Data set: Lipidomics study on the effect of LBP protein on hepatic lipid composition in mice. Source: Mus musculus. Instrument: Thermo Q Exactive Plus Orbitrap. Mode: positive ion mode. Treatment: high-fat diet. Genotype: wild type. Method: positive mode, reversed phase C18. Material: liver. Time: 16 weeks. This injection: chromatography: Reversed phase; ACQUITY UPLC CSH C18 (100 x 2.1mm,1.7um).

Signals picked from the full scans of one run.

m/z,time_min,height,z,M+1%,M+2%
682.4933,11.72,7.4e4,-,-,-
691.5316,11.74,1.7e6,1,49,13
686.5765,11.74,1.0e6,1,45,12
707.5055,11.74,6.5e5,-,-,-
966.3229,11.74,2.8e5,1,86,70
874.7897,11.74,1.7e5,-,-,-
848.6582,11.74,1.6e5,-,-,-
709.5121,11.74,1.4e5,-,-,-
714.6081,11.74,1.2e5,-,-,-
618.5859,11.74,8.4e4,-,-,-
778.6213,11.77,1.2e6,1,49,13
756.6392,11.77,6.3e5,1,50,-
614.5522,11.77,3.3e5,1,37,-
592.5704,11.77,2.1e5,-,-,-
824.6578,11.77,1.9e5,1,54,-
738.6291,11.77,1.2e5,-,-,-
761.6570,11.79,1.9e5,-,-,-
1484.9283,11.82,9.6e5,1,81,38
1506.9099,11.82,7.6e5,1,79,39
1501.9557,11.82,2.5e5,1,90,-
776.6212,11.82,1.7e5,-,-,-
844.4317,11.82,8.6e4,-,-,-
775.9413,11.84,5.8e5,2,85,-
821.6556,11.86,8.3e5,1,57,-
831.6995,11.86,4.5e5,1,56,-
853.6830,11.86,1.4e5,-,-,-
862.6358,11.86,8.9e4,-,-,-
662.5764,11.89,1.1e6,1,46,-
683.5057,11.89,6.8e5,1,42,-
840.6530,11.89,5.1e5,1,50,-
889.6437,11.89,1.6e5,-,-,-
690.6080,11.89,8.7e4,-,-,-
802.6367,11.91,5.2e5,1,56,-
603.4999,11.91,2.0e5,-,-,-
232.1170,11.91,1.2e5,-,-,-
782.6544,11.91,7.3e4,-,-,-
795.6400,11.93,1.4e6,1,48,13
805.6839,11.93,5.9e5,1,50,-
804.5937,11.93,3.5e5,1,57,-
863.6292,11.93,2.4e5,1,53,-
866.6692,11.93,2.1e5,1,60,-
827.6668,11.93,1.7e5,1,55,-
826.5754,11.93,1.2e5,-,-,-
780.5950,11.96,1.3e6,1,54,-
802.5769,11.96,4.4e5,1,52,-
824.5587,11.96,2.2e5,1,48,-
596.6014,11.96,1.5e5,-,-,-
931.6169,11.96,9.3e4,-,-,-
629.5160,11.98,2.8e5,1,32,-
748.6262,12.00,7.1e5,1,48,17
350.8944,12.02,8.5e4,-,-,-
261.1328,12.02,7.8e4,-,-,-
876.8061,12.05,7.2e5,-,-,-
878.8188,12.05,2.2e5,-,-,-
565.5698,12.05,1.3e5,-,-,-
587.5513,12.05,1.3e5,-,-,-
850.6742,12.05,1.1e5,1,59,-
568.5697,12.05,8.3e4,-,-,-
799.6738,12.07,9.4e5,1,55,-
774.6394,12.07,2.9e5,1,51,-
821.6557,12.07,2.0e5,1,50,-
691.5317,12.09,5.4e5,1,48,-
567.6217,12.09,5.1e5,1,38,-
581.6376,12.09,4.9e5,1,44,-
538.5700,12.09,4.8e5,-,-,-
502.4987,12.09,3.7e5,-,-,-
824.6579,12.09,3.5e5,1,61,-
524.5544,12.09,3.3e5,-,-,-
686.5765,12.09,3.0e5,1,45,-
539.5676,12.09,3.0e5,-,-,-
743.5842,12.09,2.9e5,1,48,-
1206.7996,12.09,2.0e5,1,65,-
707.5053,12.09,1.8e5,-,-,-
1211.7541,12.09,1.6e5,1,79,-
1189.7730,12.09,1.4e5,1,69,-
440.8716,12.09,1.1e5,-,-,-
1233.7378,12.09,9.1e4,-,-,-
738.6290,12.12,1.7e5,1,49,-
366.2001,12.12,9.4e4,-,-,-
782.6099,12.14,3.4e5,1,49,-
356.9110,12.14,2.0e5,-,-,-
216.9239,12.14,1.5e5,-,-,-
278.8947,12.14,1.3e5,-,-,-
693.5471,12.16,1.3e6,1,48,12
226.9527,12.16,7.2e5,-,-,-
709.5211,12.16,4.8e5,1,51,-
220.9358,12.16,2.6e5,-,-,-
520.5119,12.16,1.8e5,-,-,-
272.9457,12.16,1.2e5,-,-,-
294.8673,12.16,7.7e4,-,-,-
366.8666,12.16,7.3e4,-,-,-
418.8819,12.16,7.1e4,-,-,-
688.5919,12.19,9.3e5,1,45,13
785.2370,12.19,7.9e5,1,68,51
668.5349,12.19,3.1e5,1,24,-
683.5053,12.19,2.2e5,1,44,-
424.8990,12.19,1.8e5,-,-,-
655.5316,12.19,9.0e4,-,-,-
277.9115,12.19,8.0e4,-,-,-
288.9233,12.21,7.5e5,1,6,-
876.8058,12.21,5.7e5,1,60,-
602.5520,12.21,2.2e5,-,-,-
580.5691,12.21,1.4e5,-,-,-
362.9280,12.21,1.4e5,-,-,-
430.9159,12.21,1.3e5,-,-,-
492.8867,12.21,1.0e5,-,-,-
434.8545,12.21,1.0e5,-,-,-
345.8992,12.21,9.5e4,-,-,-
806.6113,12.23,9.1e4,-,-,-
798.6056,12.23,7.2e4,-,-,-
480.5167,12.28,1.1e6,1,39,-
780.5952,12.28,7.3e5,1,48,-
730.5791,12.28,3.6e5,1,40,-
802.5769,12.28,2.5e5,-,-,-
850.6784,12.28,1.8e5,-,-,-
828.6973,12.28,1.6e5,-,-,-
824.5592,12.28,1.5e5,-,-,-
752.5625,12.28,1.3e5,-,-,-
295.9580,12.31,1.2e5,-,-,-
800.6558,12.33,1.2e5,-,-,-
802.6824,12.35,2.7e5,1,46,-
824.6631,12.35,2.4e5,1,65,-
770.6540,12.35,1.8e5,-,-,-
790.6337,12.38,1.4e6,1,46,27
769.5994,12.38,7.7e5,1,57,17
764.6439,12.38,4.7e5,1,54,15
812.6203,12.38,3.1e5,-,-,-
785.5723,12.38,2.5e5,-,-,-
972.7391,12.38,2.3e5,1,55,-
994.7215,12.38,2.1e5,-,-,-
792.6762,12.38,2.0e5,1,56,-
806.6669,12.38,1.3e5,-,-,-
380.2159,12.38,1.0e5,-,-,-
971.6466,12.40,5.4e5,1,62,-
607.4733,12.40,2.1e5,-,-,-
955.6247,12.40,1.9e5,-,-,-
881.6607,12.40,1.3e5,-,-,-
338.3432,12.40,8.7e4,-,-,-
811.5949,12.40,8.7e4,-,-,-
851.6434,12.42,1.5e6,1,54,21
591.4990,12.42,8.9e5,1,45,-
203.4187,12.42,5.0e5,-,-,-
897.6400,12.42,3.9e5,1,55,-
893.6271,12.42,3.5e5,1,68,53
426.3206,12.42,3.4e5,2,45,-
913.6122,12.42,3.4e5,1,59,-
795.6142,12.42,3.3e5,1,64,-
203.4248,12.42,3.3e5,-,-,-
1039.6334,12.42,2.7e5,-,-,-
965.6307,12.42,2.7e5,-,-,-
203.6695,12.42,2.6e5,-,-,-
933.6385,12.42,2.2e5,-,-,-
208.9141,12.42,2.1e5,-,-,-
981.6001,12.42,1.9e5,-,-,-
203.6756,12.42,1.7e5,-,-,-
864.6501,12.42,1.4e5,-,-,-
900.6441,12.42,1.4e5,-,-,-
208.9202,12.42,1.3e5,-,-,-
225.1133,12.42,1.0e5,-,-,-
296.2597,12.42,8.6e4,-,-,-
683.5045,12.45,7.8e5,1,46,77
968.7049,12.45,5.3e5,1,56,-
946.7233,12.45,4.5e5,1,56,-
732.5941,12.45,3.2e5,-,-,-
842.6697,12.45,2.6e5,1,55,-
693.5464,12.45,1.6e5,-,-,-
339.2545,12.45,8.6e4,-,-,-
397.2967,12.45,7.8e4,-,-,-
280.1638,12.45,7.5e4,-,-,-
1221.3517,12.47,9.0e5,1,97,76
1220.3502,12.47,7.4e5,-,-,-
838.6332,12.47,4.8e5,1,65,-
822.6618,12.47,4.0e5,2,133,-
908.6262,12.47,3.4e5,-,-,-
690.6077,12.47,2.2e5,-,-,-
782.6103,12.47,1.6e5,-,-,-
688.5912,12.47,1.4e5,-,-,-
808.5863,12.47,1.3e5,-,-,-
819.6563,12.47,1.3e5,-,-,-
909.1312,12.47,1.1e5,-,-,-
759.5769,12.47,1.1e5,-,-,-
530.4080,12.47,1.0e5,-,-,-
228.2698,12.47,8.6e4,-,-,-
476.3088,12.47,8.3e4,-,-,-
201.1132,12.47,7.4e4,-,-,-
202.1084,12.47,7.4e4,-,-,-
1212.0395,12.49,1.6e6,1,85,36
1404.1788,12.49,8.3e5,1,86,-
810.1559,12.49,6.8e5,-,-,-
876.8055,12.49,6.7e5,-,-,-
577.5210,12.49,6.5e5,1,36,-
819.6979,12.49,5.2e5,1,65,-
887.5966,12.49,5.1e5,1,41,-
867.6130,12.49,4.8e5,1,38,51
871.6237,12.49,4.6e5,1,64,-
202.4100,12.49,3.8e5,-,-,-
814.6332,12.49,3.2e5,2,84,-
939.6116,12.49,2.8e5,1,74,-
202.4161,12.49,2.8e5,-,-,-
866.6686,12.49,2.7e5,1,70,-
1013.6161,12.49,2.7e5,-,-,-
929.6051,12.49,2.7e5,1,58,-
1574.3372,12.49,2.6e5,-,-,-
679.4855,12.49,2.4e5,-,-,-
807.1475,12.49,2.3e5,-,-,-
874.6334,12.49,2.3e5,-,-,-
841.1434,12.49,2.3e5,-,-,-
886.5909,12.49,2.2e5,-,-,-
433.8264,12.49,2.1e5,-,-,-
855.6474,12.49,2.1e5,1,79,-
202.6610,12.49,2.1e5,-,-,-
1007.6022,12.49,2.1e5,-,-,-
850.7879,12.49,1.8e5,-,-,-
959.5490,12.49,1.8e5,-,-,-
283.2279,12.49,1.7e5,-,-,-
327.2182,12.49,1.6e5,-,-,-
935.5995,12.49,1.5e5,-,-,-
906.6233,12.49,1.3e5,-,-,-
267.1603,12.49,1.2e5,-,-,-
747.4731,12.49,1.2e5,-,-,-
300.2182,12.49,1.2e5,-,-,-
253.2537,12.49,1.1e5,-,-,-
878.1457,12.49,1.0e5,-,-,-
350.2558,12.49,8.8e4,-,-,-
376.2710,12.49,8.7e4,-,-,-
323.2594,12.49,8.3e4,-,-,-
432.3341,12.49,8.1e4,-,-,-
287.1501,12.49,7.6e4,-,-,-
314.2424,12.49,7.3e4,-,-,-
1238.0552,12.51,1.2e6,1,87,-
945.6304,12.51,5.2e5,1,73,-
1430.1927,12.51,3.6e5,1,90,-
907.6224,12.51,3.4e5,-,-,-
955.5833,12.51,2.6e5,-,-,-
413.3129,12.51,1.8e5,-,-,-
811.6138,12.51,1.3e5,-,-,-
1023.5753,12.51,1.2e5,1,84,-
385.3377,12.51,9.8e4,-,-,-
235.1338,12.51,9.1e4,-,-,-
614.1847,12.51,8.5e4,-,-,-
290.2703,12.51,8.4e4,-,-,-
310.2109,12.51,8.1e4,-,-,-
214.1812,12.51,7.3e4,-,-,-
603.5379,12.54,1.1e6,1,46,-
301.5423,12.54,3.0e5,-,-,-
328.2482,12.54,1.1e5,-,-,-
239.2017,12.54,1.1e5,-,-,-
371.3172,12.54,1.0e5,-,-,-
342.3008,12.54,9.2e4,-,-,-
239.1501,12.54,8.0e4,-,-,-
408.3704,12.54,7.2e4,-,-,-
1264.0708,12.56,1.7e6,1,78,38
711.5181,12.56,1.0e6,1,44,-
666.6070,12.56,7.3e5,1,51,-
621.5490,12.56,3.5e5,-,-,-
705.5010,12.56,3.2e5,-,-,-
701.4896,12.56,2.4e5,-,-,-
773.4891,12.56,1.8e5,-,-,-
299.1866,12.56,8.0e4,-,-,-
436.3443,12.56,7.8e4,-,-,-
1040.3416,12.58,2.5e5,1,97,-
822.6463,12.58,1.3e5,-,-,-
547.4057,12.58,7.5e4,-,-,-
782.6545,12.60,2.1e5,-,-,-
698.2591,12.60,1.5e5,-,-,-
743.5837,12.60,7.4e4,-,-,-
550.6316,12.65,1.7e5,-,-,-
350.8943,12.65,7.5e4,-,-,-
669.5471,12.70,1.6e6,1,43,12
664.5918,12.70,8.3e5,1,49,-
494.5323,12.70,7.1e5,1,40,-
774.6055,12.70,6.1e5,1,55,16
685.5214,12.70,4.7e5,1,44,-
759.6127,12.70,1.1e5,-,-,-
748.5888,12.70,9.8e4,-,-,-
796.5867,12.72,2.1e5,1,61,-
818.5693,12.72,1.2e5,-,-,-
642.5838,12.74,1.1e6,1,42,-
620.6016,12.74,6.7e5,1,43,-
603.5945,12.74,1.3e5,-,-,-
764.6424,12.74,1.1e5,1,67,-
658.5580,12.74,1.1e5,-,-,-
800.6217,12.74,9.4e4,-,-,-
594.5855,12.79,1.5e6,1,43,10
576.5745,12.79,8.0e5,1,41,-
632.5414,12.79,1.9e5,-,-,-
463.4507,12.81,1.8e6,1,30,-
832.6682,12.81,1.6e6,1,52,16
810.6872,12.81,8.6e5,1,55,-
792.6755,12.81,1.6e5,-,-,-
848.6420,12.81,9.4e4,-,-,-
876.8058,12.84,5.3e5,1,53,-
815.7040,12.84,4.0e5,1,57,20
874.7902,12.84,3.6e5,-,-,-
837.6861,12.84,1.1e5,-,-,-
366.8665,12.84,7.6e4,-,-,-
668.5993,12.86,1.5e6,1,45,12
646.6172,12.86,9.0e5,1,46,11
628.6059,12.86,3.2e5,1,47,18
684.5730,12.86,1.7e5,1,43,-
752.6441,12.86,1.4e5,1,48,-
766.6595,12.88,4.6e5,1,59,-
822.6273,12.88,2.4e5,-,-,-
874.6396,12.88,1.5e5,-,-,-
838.6814,12.88,1.3e5,-,-,-
789.6884,12.91,7.2e5,1,55,-
602.5906,12.91,3.6e5,1,48,-
757.6000,12.91,2.1e5,1,51,-
811.6697,12.91,1.6e5,-,-,-
604.6060,12.91,1.3e5,-,-,-
642.5837,12.93,1.3e6,1,44,-
620.6015,12.93,8.2e5,1,44,12
658.5582,12.93,1.3e5,-,-,-
827.7053,12.95,2.9e5,1,55,-
778.6598,12.95,7.1e4,1,72,-
876.8060,12.98,3.9e5,-,-,-
874.7896,12.98,2.9e5,-,-,-
783.6152,12.98,1.2e5,-,-,-
833.7150,13.02,6.0e5,1,51,-
855.6974,13.02,1.8e5,-,-,-
695.5626,13.02,1.2e5,-,-,-
908.6468,13.02,8.3e4,-,-,-
891.6586,13.05,7.9e5,1,50,13
959.6462,13.05,2.4e5,1,56,-
839.6448,13.05,2.2e5,-,-,-
881.6289,13.05,1.9e5,1,46,-
885.6409,13.05,1.8e5,1,57,-
200.4189,13.05,1.6e5,-,-,-
901.6138,13.05,1.5e5,-,-,-
631.5317,13.05,1.4e5,-,-,-
953.6294,13.05,1.2e5,-,-,-
1027.6353,13.05,1.2e5,-,-,-
200.6698,13.05,8.4e4,-,-,-
949.6159,13.05,8.3e4,-,-,-
943.6208,13.05,8.1e4,-,-,-
1021.6190,13.05,7.4e4,-,-,-
745.5997,13.07,3.3e5,1,51,-
740.6447,13.07,2.3e5,1,43,-
761.5726,13.07,9.4e4,-,-,-
807.6874,13.09,1.9e5,-,-,-
657.5475,13.09,9.4e4,-,-,-
654.5707,13.09,7.6e4,-,-,-
874.2708,13.12,2.2e5,1,85,62
873.2715,13.12,1.6e5,-,-,-
467.3754,13.12,1.0e5,-,-,-
809.6866,13.12,7.9e4,-,-,-
766.6598,13.14,1.5e6,1,50,15
859.2557,13.14,1.3e6,1,81,67
1294.3706,13.14,5.4e5,1,117,-
794.6912,13.14,4.3e5,1,46,-
876.8060,13.14,3.9e5,-,-,-
874.7897,13.14,2.6e5,-,-,-
269.2272,13.14,2.0e5,-,-,-
1338.3931,13.14,1.5e5,-,-,-
1322.3835,13.14,1.2e5,-,-,-
832.6746,13.14,1.2e5,-,-,-
218.9209,13.14,8.5e4,-,-,-
836.7387,13.16,7.4e4,1,62,-
808.6827,13.19,1.9e5,-,-,-
772.6185,13.21,1.1e6,1,28,6
787.5886,13.21,6.5e5,1,50,20
831.6718,13.21,1.6e5,-,-,-
593.6016,13.21,7.3e4,-,-,-
352.8991,13.21,7.2e4,-,-,-
688.6254,13.23,2.1e5,-,-,-
666.6434,13.23,2.0e5,-,-,-
695.5626,13.23,1.1e5,-,-,-
834.6989,13.23,7.5e4,-,-,-
615.5817,13.23,7.4e4,-,-,-
797.6308,13.26,7.9e5,1,53,16
792.6755,13.26,5.6e5,1,73,-
813.6047,13.26,2.4e5,1,55,21
440.8714,13.26,1.4e5,-,-,-
492.8866,13.26,9.1e4,2,99,-
546.4391,13.26,8.8e4,-,-,-
226.9527,13.28,7.9e5,-,-,-
656.5996,13.28,7.9e5,1,41,-
288.9233,13.28,7.8e5,1,6,-
634.6170,13.28,5.1e5,1,45,-
616.6066,13.28,2.0e5,1,50,-
624.6326,13.28,1.6e5,1,52,-
820.7073,13.28,1.4e5,1,48,-
242.9267,13.28,7.5e4,-,-,-
609.6691,13.30,1.1e6,1,48,-
595.6531,13.30,1.1e6,1,44,-
530.5297,13.30,9.7e5,1,37,-
566.6009,13.30,9.1e5,-,-,-
567.5978,13.30,6.3e5,1,33,-
552.5854,13.30,4.1e5,1,37,-
640.6273,13.30,2.7e5,-,-,-
662.6092,13.30,2.2e5,1,46,-
546.5042,13.30,1.8e5,-,-,-
434.8543,13.30,8.7e4,-,-,-
414.8697,13.30,7.4e4,-,-,-
1114.3613,13.33,1.6e5,-,-,-
261.1327,13.33,8.5e4,-,-,-
630.5832,13.35,1.1e6,1,42,-
608.6010,13.35,7.0e5,1,43,-
590.5899,13.35,2.8e5,-,-,-
272.9456,13.37,1.1e5,-,-,-
